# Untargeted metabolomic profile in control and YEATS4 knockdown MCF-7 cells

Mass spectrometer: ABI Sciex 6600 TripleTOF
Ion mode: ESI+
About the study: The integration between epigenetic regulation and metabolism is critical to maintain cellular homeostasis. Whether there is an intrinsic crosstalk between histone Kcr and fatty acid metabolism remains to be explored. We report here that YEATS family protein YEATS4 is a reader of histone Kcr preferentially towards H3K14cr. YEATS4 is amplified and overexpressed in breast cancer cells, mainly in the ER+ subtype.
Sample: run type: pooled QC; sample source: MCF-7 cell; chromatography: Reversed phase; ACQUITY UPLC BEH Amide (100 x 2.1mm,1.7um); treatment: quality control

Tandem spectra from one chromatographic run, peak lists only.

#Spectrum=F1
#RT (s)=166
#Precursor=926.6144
# m/z (Th);Rel. Int.
625.5585;22
649.5455;100
909.5976;8
//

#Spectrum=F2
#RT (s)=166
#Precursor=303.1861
# m/z (Th);Rel. Int.
45.0532;25
76.0254;25
81.0717;50
81.9599;50
85.0134;25
93.0716;25
97.0200;25
106.1396;25
113.0387;25
115.0166;25
121.1059;25
132.0318;25
147.1204;25
161.1412;25
180.1458;25
182.1641;100
188.8402;25
205.1151;50
212.1568;25
222.8970;50
224.8125;50
225.2025;50
226.7638;50
227.1703;50
229.1913;50
229.7874;50
240.1509;100
258.1676;50
//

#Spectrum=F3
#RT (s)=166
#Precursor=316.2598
# m/z (Th);Rel. Int.
60.0783;8
67.9570;8
82.9476;8
85.0289;100
97.0837;8
130.0706;8
144.1001;8
155.1554;16
159.0996;16
180.0704;8
194.2257;8
208.9552;7
209.8052;7
213.2205;7
214.9663;7
223.1194;8
226.1019;7
245.1179;8
246.0253;8
253.8234;8
256.1146;16
257.1885;16
269.1133;8
280.2745;8
281.1174;8
286.1303;8
297.7954;8
309.2264;8
//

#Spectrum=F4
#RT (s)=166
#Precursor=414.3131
# m/z (Th);Rel. Int.
84.0456;7
101.0746;7
130.0498;17
136.0637;100
147.0795;23
211.2162;7
//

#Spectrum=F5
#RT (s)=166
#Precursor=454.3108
# m/z (Th);Rel. Int.
44.0495;4
71.0879;6
83.0872;4
136.0669;6
184.0830;4
313.2827;100
//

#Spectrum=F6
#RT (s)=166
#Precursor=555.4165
# m/z (Th);Rel. Int.
85.1028;6
89.0685;6
104.1122;12
136.0637;6
150.0824;6
155.0206;6
162.0487;6
177.0301;6
180.0628;6
184.0773;100
185.0567;6
239.8570;6
266.7623;6
282.2921;6
311.2761;6
313.2852;38
405.6541;5
408.7452;5
454.3401;6
458.2367;6
469.7826;6
477.1615;12
496.3847;6
497.3590;6
516.9616;6
521.5283;6
522.0547;6
555.4141;6
//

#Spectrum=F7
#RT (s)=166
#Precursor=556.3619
# m/z (Th);Rel. Int.
44.0514;19
59.0544;9
62.0595;9
78.9835;9
104.1136;19
133.0900;19
136.0686;9
142.9787;9
145.8752;9
169.2070;9
173.0271;9
177.0450;9
179.0346;9
183.8352;9
184.0773;100
216.0639;19
220.0984;9
309.9213;9
313.0216;9
326.0135;19
332.3498;9
339.9301;9
341.3333;9
382.7097;9
384.3500;19
409.1090;9
415.3293;51
444.0464;9
//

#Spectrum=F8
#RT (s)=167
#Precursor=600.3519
# m/z (Th);Rel. Int.
57.0723;9
67.0575;9
69.0703;4
81.0704;4
85.1054;9
86.0949;4
104.1079;79
111.1179;4
123.1201;4
137.1379;4
147.1255;4
149.1198;4
166.0428;4
184.0773;61
185.0816;9
188.1822;4
208.0845;9
239.2501;4
262.0570;36
266.1039;9
313.2852;22
314.2984;13
344.0807;17
361.1059;9
362.1027;70
415.3322;17
582.4268;17
600.3588;100
//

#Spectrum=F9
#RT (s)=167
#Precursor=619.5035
# m/z (Th);Rel. Int.
86.0949;5
104.1107;9
136.0653;5
142.0392;5
172.9698;5
183.0148;5
184.0792;100
195.0472;5
262.0730;5
266.0970;5
277.1774;5
291.2114;5
314.2910;5
335.0454;5
339.2956;5
342.0035;5
352.8903;5
361.2768;5
362.1000;14
398.0224;5
405.3286;5
455.5511;5
456.9200;5
468.1209;5
472.3326;5
600.3553;19
600.5482;9
619.5067;14
//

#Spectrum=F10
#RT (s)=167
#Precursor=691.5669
# m/z (Th);Rel. Int.
86.0988;7
136.0702;7
184.0773;100
533.0295;7
550.5164;7
576.5301;7
673.5757;7
676.2885;7
691.5703;14
//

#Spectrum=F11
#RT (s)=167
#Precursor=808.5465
# m/z (Th);Rel. Int.
121.8618;5
135.9866;5
138.1849;5
184.0830;100
185.0777;5
186.0598;5
189.9058;5
210.8202;5
213.1446;5
262.0638;5
267.0677;5
306.8930;5
313.2802;5
326.0161;5
326.2724;5
344.8737;5
393.2006;5
398.2635;5
431.2020;5
508.6142;5
550.4966;5
551.0013;5
576.5200;5
593.6011;5
623.5359;79
625.2039;5
652.5616;10
661.6038;5
//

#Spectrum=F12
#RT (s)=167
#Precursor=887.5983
# m/z (Th);Rel. Int.
87.9512;10
105.0435;10
129.1394;10
176.2157;10
184.0811;31
203.1935;10
244.0717;10
294.3640;10
295.1216;10
305.2653;10
339.3137;10
341.3100;21
365.7542;10
372.0624;10
390.2105;10
397.3189;10
415.9224;10
485.2943;10
544.1872;10
565.4950;10
583.3395;10
595.5098;10
623.5148;42
626.5646;21
627.5570;100
702.5792;21
808.6299;78
887.5867;31
//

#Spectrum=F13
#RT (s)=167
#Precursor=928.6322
# m/z (Th);Rel. Int.
92.9591;5
180.1873;5
219.1050;5
222.1988;5
229.9877;5
284.2245;5
297.8148;5
316.2048;5
325.7903;5
337.3052;5
337.4136;5
339.3111;5
340.3059;5
369.2917;5
377.7359;5
510.9940;5
562.8079;5
601.1028;5
617.0850;5
623.5499;9
625.5554;5
627.5464;14
644.5554;5
649.5459;5
650.5563;9
651.5712;100
714.7680;5
898.5229;9
//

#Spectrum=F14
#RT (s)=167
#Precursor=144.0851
# m/z (Th);Rel. Int.
40.0268;4
43.0581;4
43.9572;5
49.9876;4
53.0446;4
54.0452;4
55.0802;4
56.0481;10
60.0642;10
65.0394;4
66.0395;10
70.0690;10
77.0409;21
89.0433;15
90.0473;5
91.0583;26
103.0537;15
104.0534;5
112.8609;5
115.0558;100
116.0665;15
117.0725;83
118.0706;10
127.0574;36
128.0653;5
129.0580;5
142.0694;15
144.0883;99
//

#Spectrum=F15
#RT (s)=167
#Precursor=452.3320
# m/z (Th);Rel. Int.
44.0505;9
55.0426;9
70.8960;4
71.0772;4
74.0665;4
81.0704;9
86.0949;4
97.1045;4
98.9146;4
99.9081;4
104.1093;22
109.0829;4
115.0633;4
117.0542;9
125.0016;4
135.1194;4
136.0637;9
143.0745;13
144.0833;4
166.0736;4
181.0334;9
184.0753;4
187.0080;4
196.9932;4
240.1073;18
240.7349;4
270.2488;4
311.2711;100
//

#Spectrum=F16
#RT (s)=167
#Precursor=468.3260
# m/z (Th);Rel. Int.
136.0637;5
184.0811;100
//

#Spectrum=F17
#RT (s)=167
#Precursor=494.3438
# m/z (Th);Rel. Int.
104.1107;59
184.0811;100
476.3300;8
494.3422;29
//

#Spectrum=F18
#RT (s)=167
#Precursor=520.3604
# m/z (Th);Rel. Int.
104.1107;27
136.0686;4
184.0811;100
367.3282;4
502.3422;5
520.3607;24
//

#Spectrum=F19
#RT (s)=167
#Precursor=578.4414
# m/z (Th);Rel. Int.
86.0975;4
104.1093;71
184.0792;56
520.3575;8
560.4232;16
578.4349;100
//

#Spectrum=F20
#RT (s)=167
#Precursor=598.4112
# m/z (Th);Rel. Int.
104.1107;48
136.0637;9
184.0830;62
258.1179;4
362.0973;7
496.3659;4
535.2999;4
560.4399;4
563.3115;4
578.4450;27
580.4037;16
598.4044;100
//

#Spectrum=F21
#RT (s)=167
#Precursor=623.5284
# m/z (Th);Rel. Int.
57.0723;3
67.0575;2
71.0879;2
79.0559;2
81.0742;2
85.1054;2
91.0543;3
93.0716;3
95.0876;3
105.0737;3
107.0886;3
117.0725;2
119.0868;2
121.1043;3
123.1185;2
131.0888;3
133.1013;2
137.1346;2
147.1204;2
161.1358;2
169.1028;2
239.2479;4
313.2852;3
337.2845;3
339.2956;4
367.3013;3
598.4044;9
623.5219;100
//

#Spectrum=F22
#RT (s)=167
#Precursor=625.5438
# m/z (Th);Rel. Int.
67.0575;2
71.0891;3
81.0704;5
83.0872;6
85.1054;3
91.0597;2
93.0743;3
95.0890;7
105.0737;3
109.1035;3
117.0770;3
119.0868;3
121.1043;3
123.1185;3
133.1030;3
135.1259;3
157.1064;3
159.1191;3
201.1692;3
203.1854;5
265.2655;5
269.2355;3
337.2923;3
339.2982;31
341.3203;4
393.3232;3
623.5219;16
625.5483;100
//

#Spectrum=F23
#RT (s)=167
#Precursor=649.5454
# m/z (Th);Rel. Int.
67.0552;2
69.0738;2
79.0547;2
81.0704;5
83.0859;2
91.0624;2
95.0890;4
97.0643;2
105.0723;2
109.1049;3
119.0898;3
131.0904;3
135.1194;3
143.0897;2
145.1057;3
147.1170;2
151.1501;2
157.1064;3
159.1245;2
169.1028;2
183.1156;2
184.0792;6
199.1530;2
201.1712;2
265.2563;4
339.2982;7
625.5483;16
649.5531;100
//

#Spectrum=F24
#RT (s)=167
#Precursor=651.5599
# m/z (Th);Rel. Int.
71.0867;4
83.0859;3
91.0543;3
117.0740;3
121.1012;4
123.1170;3
125.1321;1
129.0724;4
131.0839;4
135.1194;3
137.1395;3
143.0930;1
145.1006;3
147.0863;1
151.1138;1
152.1227;1
159.1174;4
161.1412;1
201.1791;3
209.1462;3
265.2701;3
267.2767;4
293.2366;3
339.3008;3
341.3152;3
365.3028;3
649.5495;22
651.5568;100
//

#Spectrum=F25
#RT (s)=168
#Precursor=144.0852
# m/z (Th);Rel. Int.
43.0203;5
44.0207;5
44.9072;5
50.9791;5
52.9025;5
54.0308;5
68.0509;5
70.0678;5
71.0666;5
77.0410;11
81.0477;5
86.0076;11
89.0393;5
90.0487;5
91.0557;34
93.0540;5
103.0695;5
104.0535;5
111.9789;5
112.8715;5
115.0544;45
116.0590;16
117.0756;42
127.0574;26
128.0542;11
129.0597;5
142.0728;11
144.0867;100
//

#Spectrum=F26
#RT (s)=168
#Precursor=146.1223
# m/z (Th);Rel. Int.
43.0194;72
87.0455;100
//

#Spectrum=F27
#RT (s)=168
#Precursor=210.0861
# m/z (Th);Rel. Int.
41.0388;13
43.0221;6
45.0372;6
59.0501;19
60.0838;13
70.0690;13
74.9327;32
81.0705;6
87.0469;100
88.0805;13
91.9605;6
100.0810;6
110.0082;6
115.9561;13
119.0899;6
120.0288;6
122.0279;6
123.0204;19
124.0654;6
125.0473;6
127.0448;6
128.0828;6
135.0542;13
137.0442;6
150.0653;6
166.0520;6
193.1130;6
210.0884;19
//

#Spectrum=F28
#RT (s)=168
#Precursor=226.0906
# m/z (Th);Rel. Int.
69.0341;4
74.9302;4
79.0597;4
95.0247;20
99.0531;4
109.0448;4
112.0562;100
119.0654;4
120.0596;9
123.0656;4
124.0591;7
147.0659;4
152.0465;4
218.8972;4
//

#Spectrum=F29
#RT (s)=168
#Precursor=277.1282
# m/z (Th);Rel. Int.
77.0385;5
88.0251;5
100.0458;5
102.0618;5
102.9283;5
103.0595;5
109.9979;5
112.0547;9
114.8434;5
115.0544;5
118.0676;9
123.0671;5
130.0691;51
132.0835;23
134.0321;5
142.0728;9
143.0814;5
144.0951;5
146.0672;23
152.0517;5
154.1087;5
157.0430;5
159.0962;100
168.0847;14
169.0773;9
170.0656;19
188.0763;77
231.1231;19
//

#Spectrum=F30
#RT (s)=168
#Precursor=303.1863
# m/z (Th);Rel. Int.
58.9972;17
78.9174;17
79.0572;17
81.0717;35
86.0063;35
87.0272;17
88.0436;35
91.0571;17
93.0730;17
95.0877;35
97.0215;35
99.0223;17
100.9884;17
105.0075;17
113.0432;35
119.0853;17
121.1044;17
132.0173;17
133.0317;17
137.0475;35
159.0997;35
182.1585;100
191.9332;35
205.1213;35
206.1612;35
240.1489;87
258.1678;35
286.1542;35
//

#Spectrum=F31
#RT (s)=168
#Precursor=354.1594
# m/z (Th);Rel. Int.
80.9857;25
110.0451;25
113.0089;25
130.0675;50
136.0654;25
145.0668;25
150.0550;100
152.0794;50
159.0997;50
163.0953;50
164.0623;25
166.8189;25
181.0997;50
188.8229;25
207.0905;25
218.1140;25
225.1057;50
226.0323;25
239.9921;21
242.0036;25
249.1212;25
267.1161;75
275.1341;50
280.1312;25
281.1459;75
292.1476;50
293.1454;25
346.1277;25
//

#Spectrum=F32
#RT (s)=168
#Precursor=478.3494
# m/z (Th);Rel. Int.
44.0430;6
86.0975;30
121.0997;6
125.0048;6
135.1146;6
154.8825;6
163.0235;12
181.0165;6
184.0907;6
240.1097;12
259.9502;6
267.8033;6
269.1181;6
276.0300;6
281.2684;6
314.0396;6
317.3707;6
322.1252;6
337.2848;48
339.0240;6
355.0905;6
376.9881;6
390.8356;6
407.0482;6
407.4083;6
408.1462;6
419.2856;12
478.3475;100
//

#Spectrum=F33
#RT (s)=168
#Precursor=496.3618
# m/z (Th);Rel. Int.
104.1108;57
184.0812;100
478.3475;8
496.3631;42
//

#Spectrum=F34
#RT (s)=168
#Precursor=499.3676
# m/z (Th);Rel. Int.
104.1108;57
184.0812;86
313.2829;6
478.3537;20
496.3631;100
//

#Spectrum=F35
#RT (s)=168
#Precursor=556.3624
# m/z (Th);Rel. Int.
44.0496;44
47.0030;11
85.0951;11
96.9163;11
104.1094;55
107.0945;11
117.0482;11
133.0949;11
136.0670;11
156.0794;11
178.0601;11
179.0441;11
184.0774;22
186.0906;11
216.0765;11
287.0107;11
314.2986;11
341.3024;11
352.3838;11
353.7570;11
373.2536;11
393.4795;11
410.0962;11
415.3410;100
459.2273;22
481.3522;22
499.3797;22
520.2969;33
//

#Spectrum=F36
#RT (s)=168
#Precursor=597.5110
# m/z (Th);Rel. Int.
41.0397;17
51.0534;17
52.9628;17
93.0689;17
135.0721;17
136.0670;17
139.8620;17
159.0979;17
201.1733;17
235.7611;17
239.2415;17
310.3174;34
311.2837;17
313.2829;34
339.3036;17
371.9109;17
382.9519;17
401.8196;17
415.3267;17
418.9922;17
460.1825;17
462.5491;17
463.6772;17
465.0946;17
505.6838;17
538.2860;17
556.3356;17
597.5182;100
//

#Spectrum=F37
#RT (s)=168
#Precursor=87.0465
# m/z (Th);Rel. Int.
42.0260;25
43.0175;100
49.0501;21
49.9121;21
52.9403;21
54.0814;21
54.9676;21
58.0072;21
62.0175;21
64.0031;21
68.9909;21
69.9785;21
70.9292;21
83.0373;21
84.9305;21
//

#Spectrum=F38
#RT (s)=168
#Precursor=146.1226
# m/z (Th);Rel. Int.
43.0194;72
87.0469;100
//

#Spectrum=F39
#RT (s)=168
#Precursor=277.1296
# m/z (Th);Rel. Int.
87.0469;100
130.0707;18
132.0835;11
146.0621;11
159.0979;42
170.0674;5
188.0782;16
231.1231;6
//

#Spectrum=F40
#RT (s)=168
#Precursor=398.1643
# m/z (Th);Rel. Int.
136.0670;100
159.0944;6
//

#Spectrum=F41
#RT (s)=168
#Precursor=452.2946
# m/z (Th);Rel. Int.
44.0496;6
83.0859;6
86.0975;6
97.1073;6
104.1065;6
109.1021;6
135.1228;6
136.0703;6
237.2350;6
311.2713;100
//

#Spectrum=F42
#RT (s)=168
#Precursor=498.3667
# m/z (Th);Rel. Int.
86.0988;5
104.1108;73
105.1127;24
184.0812;100
185.0836;35
186.0830;36
311.2663;5
480.3537;19
498.3721;60
//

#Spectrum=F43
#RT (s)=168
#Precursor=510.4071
# m/z (Th);Rel. Int.
44.0496;13
104.1094;100
105.1112;10
184.0812;77
185.0779;8
186.0849;6
369.3487;16
480.3568;10
492.3728;15
498.3721;31
//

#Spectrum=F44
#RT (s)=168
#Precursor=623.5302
# m/z (Th);Rel. Int.
57.0691;3
67.0541;4
69.0726;2
71.0879;3
79.0597;4
81.0743;4
83.0859;4
85.1054;2
91.0544;4
93.0757;4
95.0863;11
105.0709;3
109.1050;3
117.0726;3
119.0899;4
121.1090;3
123.1233;3
131.0921;3
133.1063;4
145.1074;4
173.1381;3
201.1693;4
227.1895;3
239.2481;7
313.2929;4
339.3036;6
510.3846;4
623.5292;100
//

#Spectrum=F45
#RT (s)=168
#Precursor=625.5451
# m/z (Th);Rel. Int.
57.0723;2
67.0553;4
69.0715;3
71.0879;2
79.0547;2
81.0705;5
91.0544;3
93.0757;2
95.0863;7
97.1059;2
107.0886;2
109.1065;2
111.1180;2
119.0899;3
121.1059;3
131.0905;3
133.1079;3
135.1228;2
147.1222;3
203.1856;5
233.1637;3
239.2459;5
265.2611;7
339.3061;35
341.3154;7
393.3206;3
623.5257;38
625.5417;100
//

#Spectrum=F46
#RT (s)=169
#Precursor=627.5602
# m/z (Th);Rel. Int.
68.0591;3
69.0691;3
71.0879;3
81.0743;3
83.0885;3
85.1015;3
91.0557;5
95.0932;5
104.1094;3
107.0901;3
109.1021;3
119.0899;11
121.1044;3
123.1217;3
133.1063;3
135.0819;3
137.1445;3
147.1188;3
157.1100;3
203.1876;8
234.1648;5
235.1680;3
249.2632;3
269.2403;5
339.3036;11
341.3206;28
625.5557;34
627.5574;100
//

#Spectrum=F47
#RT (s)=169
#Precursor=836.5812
# m/z (Th);Rel. Int.
184.0774;11
576.5338;4
651.5644;100
717.5817;11
//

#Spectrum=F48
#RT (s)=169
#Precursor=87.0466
# m/z (Th);Rel. Int.
42.0159;29
43.0193;100
44.9533;29
45.9109;29
47.0077;29
47.9772;33
49.9796;29
50.8998;29
56.0449;29
58.9259;29
60.0663;29
61.0132;33
61.9698;29
65.0167;29
66.0897;29
68.9733;29
71.9209;29
72.9219;29
74.8827;29
76.9249;29
78.0979;29
78.9996;29
84.9252;29
87.0454;33
//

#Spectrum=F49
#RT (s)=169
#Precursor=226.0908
# m/z (Th);Rel. Int.
69.0457;6
79.0571;9
94.0448;6
103.0251;6
107.0521;6
110.9002;6
112.0531;100
119.0667;9
120.0594;6
//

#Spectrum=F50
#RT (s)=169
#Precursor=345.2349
# m/z (Th);Rel. Int.
42.9346;20
56.0523;100
60.9057;20
97.0421;20
98.9928;20
112.0531;40
120.8507;20
133.0866;20
135.0915;20
136.0619;40
137.0325;20
143.8690;20
175.1222;20
187.1944;20
210.1960;100
212.1157;20
223.1192;17
226.2221;20
227.1425;20
232.1815;20
248.2100;20
265.1737;20
269.1107;20
282.2092;40
300.2156;40
310.1833;20
327.2197;20
328.2043;40
//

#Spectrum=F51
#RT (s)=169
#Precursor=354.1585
# m/z (Th);Rel. Int.
45.9128;18
80.9527;18
101.0660;18
124.0777;18
130.0673;73
134.0612;18
139.0601;18
150.0599;100
152.0792;55
159.0942;18
163.0986;36
164.0530;18
171.0546;18
175.0627;18
203.0891;18
207.0780;18
208.9590;18
218.1095;18
225.0969;55
245.9942;18
249.1009;36
266.0464;18
267.1317;36
275.1313;73
279.1108;18
280.1307;18
281.1360;36
293.1353;91
//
